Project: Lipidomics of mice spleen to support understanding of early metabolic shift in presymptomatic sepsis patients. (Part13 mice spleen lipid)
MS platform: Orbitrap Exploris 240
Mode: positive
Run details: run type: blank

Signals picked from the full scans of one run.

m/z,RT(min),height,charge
753.219,6.34,5.0e4,-
714.214,6.35,1.1e5,1
787.074,6.36,5.8e4,-
745.713,6.36,5.0e4,-
1010.749,6.39,5.0e4,-
763.071,6.40,7.4e4,-
769.729,6.43,6.2e4,-
803.920,6.45,5.8e4,-
738.543,6.45,5.4e4,-
1011.084,6.45,5.4e4,1
762.821,6.46,7.3e4,-
1030.097,6.47,5.0e4,-
779.570,6.52,5.9e4,3
755.221,6.52,5.4e4,-
762.563,6.53,7.4e4,-
762.725,6.53,5.6e4,-
779.737,6.53,5.3e4,-
777.579,6.54,6.5e4,-
1030.431,6.54,5.3e4,3
794.582,6.57,5.0e4,-
742.561,6.58,2.3e5,1
764.542,6.58,1.5e5,1
580.192,6.58,8.6e4,1
780.509,6.58,7.9e4,1
376.396,6.59,1.1e5,1
758.582,6.59,7.1e4,-
796.749,6.59,4.8e4,-
796.581,6.60,6.0e4,-
978.761,6.60,4.9e4,1
789.077,6.62,5.6e4,-
789.411,6.66,6.7e4,-
777.332,6.69,7.0e4,-
772.232,6.69,5.6e4,3
789.577,6.73,7.9e4,-
772.400,6.73,5.9e4,-
379.014,6.83,6.0e4,-
1050.113,6.86,5.2e4,-
1049.778,6.90,5.1e4,1
764.894,6.94,5.0e4,3
791.842,6.95,6.9e4,-
781.906,6.95,5.1e4,3
748.049,6.95,4.7e4,-
799.084,6.96,5.3e4,-
792.094,6.97,8.4e4,-
798.919,6.97,5.7e4,-
740.551,6.98,6.6e4,-
806.255,6.98,6.3e4,-
520.486,6.98,5.0e4,-
760.628,7.00,1.5e5,1
822.599,7.00,6.4e4,1
757.890,7.00,4.9e4,3
737.641,7.01,1.5e5,-
806.854,7.01,5.6e4,-
757.723,7.01,5.4e4,2
527.403,7.04,4.9e4,-
266.927,7.04,4.8e4,-
799.252,7.05,5.7e4,-
806.098,7.06,5.5e4,-
774.565,7.07,7.1e4,-
733.374,7.07,5.6e4,-
789.243,7.08,7.1e4,-
662.232,7.08,7.0e4,-
757.555,7.08,6.4e4,-
1069.126,7.10,5.1e4,-
815.928,7.11,4.9e4,-
806.601,7.14,7.2e4,-
806.353,7.14,6.7e4,-
767.397,7.14,5.6e4,-
774.401,7.15,5.0e4,-
750.385,7.18,6.1e4,-
760.198,7.19,1.1e5,1
791.585,7.19,1.1e5,-
816.263,7.19,5.9e4,1
767.230,7.19,5.4e4,3
750.219,7.20,5.1e4,3
784.242,7.23,6.7e4,-
762.200,7.23,6.3e4,-
791.413,7.24,5.8e4,2
639.398,7.24,5.7e4,-
759.898,7.24,5.5e4,-
825.602,7.24,4.8e4,-
784.575,7.26,4.6e4,-
820.863,7.29,5.9e4,-
808.757,7.34,4.8e4,-
784.409,7.35,4.7e4,-
821.115,7.36,6.1e4,-
818.593,7.37,6.0e4,-
818.265,7.40,5.0e4,-
777.237,7.42,4.6e4,-
793.748,7.48,4.7e4,-
821.363,7.48,4.6e4,-
777.070,7.49,4.6e4,2
241.204,7.51,1.3e5,-
652.411,7.51,9.4e4,-
469.798,7.51,9.2e4,-
230.248,7.51,7.6e4,-
557.850,7.51,6.7e4,-
218.211,7.51,6.4e4,-
794.082,7.51,5.7e4,-
593.443,7.51,5.7e4,-
584.439,7.51,5.4e4,-
246.243,7.51,5.4e4,-
371.227,7.51,5.3e4,-
696.438,7.51,5.0e4,1
656.494,7.51,5.0e4,-
734.526,7.51,5.0e4,-
631.894,7.51,5.0e4,-
209.201,7.51,4.9e4,-
745.548,7.51,4.9e4,-
927.189,7.51,4.8e4,-
673.494,7.51,4.7e4,-
816.264,7.51,4.6e4,-
794.249,7.55,4.7e4,-
718.529,7.56,5.6e4,-
769.732,7.57,5.1e4,-
835.373,7.62,5.4e4,-
835.622,7.67,6.9e4,-
758.570,7.67,6.5e4,-
735.539,7.67,5.8e4,-
793.915,7.68,5.6e4,-
786.576,7.68,5.0e4,3
828.105,7.69,4.8e4,-
789.234,7.70,5.0e4,1
718.528,7.71,4.8e4,-
759.570,7.74,5.7e4,-
985.235,7.82,5.1e4,1
779.245,7.88,5.4e4,-
640.588,7.91,8.5e4,1
772.235,8.02,6.1e4,-
789.247,8.04,5.1e4,-
803.755,8.06,4.7e4,-
952.301,8.07,1.9e5,1
980.332,8.07,9.4e4,1
869.146,8.07,4.8e4,-
295.957,8.08,5.3e4,-
604.790,8.08,4.9e4,-
749.547,8.09,7.7e4,-
753.061,8.09,7.1e4,-
837.778,8.09,5.7e4,-
703.507,8.09,4.8e4,-
609.881,8.10,6.4e4,-
811.101,8.10,6.3e4,-
735.110,8.10,4.9e4,-
735.539,8.11,9.2e4,-
820.601,8.11,6.0e4,-
731.036,8.11,5.5e4,2
739.888,8.11,5.3e4,-
666.001,8.11,5.2e4,-
726.026,8.11,4.8e4,-
789.081,8.12,9.7e4,2
565.855,8.12,8.2e4,-
926.686,8.12,6.3e4,-
850.385,8.12,4.7e4,-
840.125,8.13,7.5e4,2
803.589,8.13,7.2e4,-
716.523,8.14,8.6e4,-
779.246,8.14,7.3e4,-
636.478,8.14,6.9e4,-
257.197,8.14,6.3e4,-
760.227,8.14,5.9e4,-
672.525,8.14,5.7e4,-
905.553,8.15,1.2e5,-
1034.676,8.15,7.8e4,-
694.520,8.15,7.2e4,2
876.532,8.15,7.1e4,-
477.803,8.15,5.7e4,-
513.823,8.15,5.5e4,-
390.401,8.15,5.2e4,-
623.387,8.15,5.2e4,-
777.235,8.15,5.1e4,-
571.931,8.15,5.0e4,-
789.481,8.15,4.9e4,-
203.086,8.17,1.5e5,-
864.645,8.17,9.8e4,-
728.533,8.17,7.5e4,-
912.585,8.17,7.1e4,-
720.536,8.17,7.0e4,-
873.563,8.17,6.1e4,-
557.850,8.17,5.9e4,-
818.595,8.17,5.9e4,-
740.553,8.17,5.6e4,-
300.916,8.17,4.7e4,-
772.068,8.18,1.1e5,-
236.168,8.18,9.2e4,-
843.583,8.18,8.8e4,1
792.572,8.18,8.4e4,-
759.902,8.18,8.3e4,-
396.284,8.18,7.6e4,2
307.950,8.18,6.9e4,-
662.496,8.18,6.6e4,3
850.135,8.18,6.2e4,-
529.414,8.18,6.0e4,-
579.864,8.18,5.5e4,-
779.404,8.18,4.7e4,-
837.566,8.19,1.9e5,1
701.526,8.19,9.0e4,-
984.725,8.19,6.4e4,-
637.469,8.19,5.6e4,-
682.179,8.19,5.1e4,-
743.545,8.20,7.2e4,-
806.587,8.20,7.0e4,-
740.882,8.20,6.5e4,-
751.601,8.20,6.5e4,-
574.432,8.20,6.3e4,-
765.227,8.20,6.3e4,-
722.532,8.20,6.2e4,-
827.537,8.20,5.8e4,-
906.557,8.20,5.0e4,-
956.211,8.20,5.0e4,-
869.146,8.20,4.8e4,-
791.568,8.21,1.2e5,-
781.580,8.21,7.9e4,-
738.043,8.21,7.1e4,-
681.490,8.21,5.7e4,-
288.290,8.21,5.3e4,-
730.534,8.22,7.8e4,-
643.150,8.22,7.0e4,-
631.894,8.22,5.7e4,-
659.984,8.22,5.0e4,-
690.499,8.23,6.9e4,-
830.273,8.23,6.1e4,-
636.981,8.23,4.7e4,-
356.849,8.24,5.4e4,-
733.547,8.24,5.1e4,-
695.523,8.25,4.8e4,-
847.618,8.26,5.2e4,-
933.694,8.28,4.7e4,-
680.480,8.29,9.6e4,-
830.607,8.33,4.9e4,-
764.562,8.35,5.7e4,-
789.080,8.36,6.9e4,-
379.014,8.41,5.4e4,-
788.233,8.46,5.4e4,-
789.235,8.47,4.9e4,1
266.927,8.55,5.1e4,-
878.905,8.55,4.8e4,-
791.588,8.62,5.3e4,-
893.665,8.81,4.7e4,-
654.211,8.96,7.5e4,-
908.177,9.16,4.7e4,-
744.261,9.17,8.4e4,1
677.335,9.18,4.6e4,-
511.355,9.23,8.3e4,1
1194.817,9.24,6.2e4,1
774.563,9.34,6.3e4,-
762.560,9.34,4.9e4,-
818.594,9.39,5.1e4,-
835.221,9.40,7.4e4,-
836.219,9.40,6.7e4,1
834.219,9.42,8.2e4,-
922.685,9.48,4.9e4,-
818.279,9.53,2.2e5,1
759.232,9.55,6.4e4,-
674.290,9.55,4.8e4,-
690.264,9.58,1.4e5,1
779.247,9.58,5.7e4,-
366.866,9.58,4.9e4,-
875.653,9.58,4.7e4,-
791.588,9.59,4.8e4,-
788.232,9.61,2.1e5,1
357.927,9.80,4.8e4,-
836.219,9.84,9.6e4,1
937.197,9.91,4.8e4,-
753.366,10.01,5.2e4,-
733.547,10.04,6.4e4,-
753.165,10.06,6.1e4,-
834.220,10.08,2.1e5,1
499.816,10.08,6.4e4,-
749.548,10.12,6.5e4,-
778.583,10.12,5.7e4,-
340.863,10.14,6.2e4,-
798.594,10.15,5.1e4,-
731.535,10.18,5.3e4,-
753.364,10.20,4.7e4,-
837.219,10.22,7.7e4,1
745.548,10.23,5.9e4,-
733.548,10.23,5.0e4,-
703.508,10.25,4.7e4,-
418.880,10.31,9.9e4,-
701.861,10.31,6.0e4,-
784.573,10.32,6.1e4,-
720.537,10.32,6.1e4,-
920.558,10.32,5.3e4,-
777.576,10.32,4.7e4,-
753.567,10.33,6.6e4,-
897.666,10.34,5.0e4,-
951.959,10.36,4.8e4,-
951.709,10.37,7.0e4,-
724.041,10.38,5.3e4,-
818.594,10.39,5.2e4,-
772.567,10.43,5.4e4,-
334.915,10.47,6.5e4,-
789.578,10.47,5.8e4,-
425.915,10.48,5.2e4,-
294.878,10.49,5.3e4,-
1026.320,10.50,9.3e4,-
739.887,10.50,4.9e4,-
1028.319,10.51,9.0e4,1
1055.352,10.51,7.5e4,1
855.971,10.51,4.9e4,-
705.519,10.51,4.9e4,-
668.619,10.53,1.3e5,1
776.381,10.53,5.3e4,-
653.408,10.53,5.2e4,2
1399.994,10.53,5.1e4,-
758.222,10.53,4.7e4,-
701.192,10.54,6.3e4,-
707.495,10.54,6.2e4,-
1054.351,10.54,6.2e4,-
836.626,10.54,5.2e4,-
837.291,10.54,4.6e4,-
739.553,10.55,1.4e5,-
1027.321,10.55,7.0e4,-
750.558,10.56,1.9e5,-
701.407,10.57,1.6e5,1
724.536,10.57,1.1e5,-
682.180,10.57,5.3e4,-
686.440,10.58,1.5e5,1
565.855,10.58,7.5e4,-
759.900,10.58,5.6e4,-
721.507,10.59,6.9e4,-
740.555,10.60,7.3e4,-
665.460,10.61,1.7e5,1
751.561,10.61,1.1e5,-
1398.990,10.61,5.6e4,-
801.586,10.61,5.2e4,-
710.519,10.62,1.5e5,-
706.495,10.62,7.8e4,-
645.401,10.62,5.4e4,-
643.150,10.62,5.0e4,-
778.583,10.62,4.9e4,1
791.588,10.64,5.9e4,-
610.625,10.65,8.7e4,1
637.468,10.69,4.7e4,-
537.535,10.70,1.0e5,-
777.577,10.71,4.9e4,-
776.576,10.73,6.0e4,-
745.548,10.91,5.2e4,-
681.845,10.95,4.7e4,-
818.594,10.96,5.5e4,-
716.521,10.96,5.0e4,-
694.521,10.99,5.1e4,-
789.578,11.06,5.6e4,-
779.247,11.12,4.8e4,-
811.103,11.15,6.2e4,-
604.790,11.23,4.8e4,-
217.105,11.25,5.8e4,-
681.846,11.26,4.8e4,-
759.901,11.51,4.7e4,-
799.592,11.54,5.2e4,-
778.582,11.74,4.6e4,-
820.602,11.81,5.0e4,-
798.594,11.85,5.1e4,-
789.577,11.99,5.0e4,-
745.547,12.16,4.9e4,-
908.238,12.25,6.0e4,1
777.576,12.25,5.1e4,-
408.851,12.30,4.6e4,-
836.621,12.42,5.1e4,-
778.581,12.42,4.7e4,-
892.298,12.56,1.3e5,1
767.561,12.64,4.8e4,-
801.587,12.64,4.7e4,-
908.237,12.68,7.1e4,1
772.566,12.68,5.3e4,-
792.570,12.68,4.7e4,-
864.251,12.70,6.9e4,1
862.252,12.73,1.0e5,1
718.295,12.82,1.5e5,1
702.321,12.82,5.0e4,-
789.576,12.86,5.7e4,-
681.845,12.88,4.7e4,-
743.544,12.89,5.0e4,-
551.847,13.00,4.7e4,-
818.593,13.01,4.8e4,-
840.622,13.02,4.7e4,-
818.272,13.03,5.3e4,-
304.896,13.04,7.5e4,-
668.619,13.04,5.3e4,-
837.290,13.05,7.6e4,-
609.882,13.05,7.1e4,-
734.527,13.05,6.9e4,-
1072.294,13.05,6.5e4,-
714.527,13.06,1.0e5,-
603.453,13.06,5.1e4,-
776.473,13.07,7.5e4,-
477.301,13.07,6.7e4,-
937.572,13.07,6.5e4,-
637.468,13.09,1.1e5,-
587.367,13.09,1.1e5,-
565.855,13.09,6.7e4,-
551.346,13.09,6.3e4,-
846.232,13.10,1.5e5,-
952.579,13.10,1.0e5,-
499.314,13.10,1.0e5,-
717.441,13.10,7.4e4,-
557.446,13.10,7.2e4,-
644.494,13.11,1.2e5,-
585.443,13.11,8.4e4,-
473.377,13.11,8.3e4,-
